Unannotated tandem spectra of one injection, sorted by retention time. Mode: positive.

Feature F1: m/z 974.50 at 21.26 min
477.294|71
503.316|74
509.370|68
529.324|70
952.569|76
957.605|80
962.685|89
963.477|100
965.508|89
969.625|87

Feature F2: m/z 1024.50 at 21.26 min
547.330|61
571.327|57
585.279|73
739.523|82
1002.713|76
1003.487|69
1005.443|81
1007.596|91
1010.638|69
1015.611|100

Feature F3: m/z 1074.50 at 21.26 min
723.551|44
739.512|59
1054.759|60
1055.698|54
1057.669|43
1062.748|44
1064.689|49
1065.631|65
1067.601|100
1072.749|44

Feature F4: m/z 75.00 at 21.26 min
53.002|14
53.040|8
59.050|100
60.049|8
60.081|4
61.033|9
63.021|5
69.046|15
70.066|9
72.081|5

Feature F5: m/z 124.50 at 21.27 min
58.065|21
59.048|100
65.039|36
72.080|22
73.064|51
93.057|21
108.078|27
118.085|93
121.028|40
122.096|27

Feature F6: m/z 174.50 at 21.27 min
73.064|18
91.053|12
93.064|12
102.090|15
135.043|14
135.109|15
149.022|45
158.094|16
158.152|100
163.119|12

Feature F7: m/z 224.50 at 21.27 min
129.074|19
149.024|100
155.076|25
159.065|28
173.080|21
203.146|19
205.160|63
206.166|23
217.111|36
220.187|26

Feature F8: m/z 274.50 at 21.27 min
57.069|4
95.085|3
121.028|4
149.023|100
150.027|14
205.085|8
256.300|5
270.279|5

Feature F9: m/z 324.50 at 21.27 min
95.086|37
133.093|47
147.082|59
151.097|71
249.186|41
304.299|71
309.266|62
311.258|70
317.117|37
319.264|100

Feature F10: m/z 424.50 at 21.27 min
133.087|43
239.150|100
385.310|37
401.306|44
403.327|63
405.159|41
405.332|40
415.283|38
419.314|55
421.347|68

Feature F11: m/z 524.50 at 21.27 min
327.204|47
501.396|83
503.330|100
505.333|69
507.350|53
509.382|92
513.357|63
515.373|68
517.388|58
519.405|51

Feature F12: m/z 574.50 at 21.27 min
550.631|100
551.637|42
553.416|43
557.369|90
558.369|39
559.391|73
559.470|44
560.397|40
563.327|40
570.457|60

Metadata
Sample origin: Homo sapiens
Acquired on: TripleTOF 5600+
Sample: method: SWATH positive mode; clinical group: NASH with hepatocellular carcinoma; material: serum
Title: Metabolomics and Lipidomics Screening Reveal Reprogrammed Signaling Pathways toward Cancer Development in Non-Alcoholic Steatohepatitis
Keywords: NASH, HCC, Cancer, Metabolomics
MassIVE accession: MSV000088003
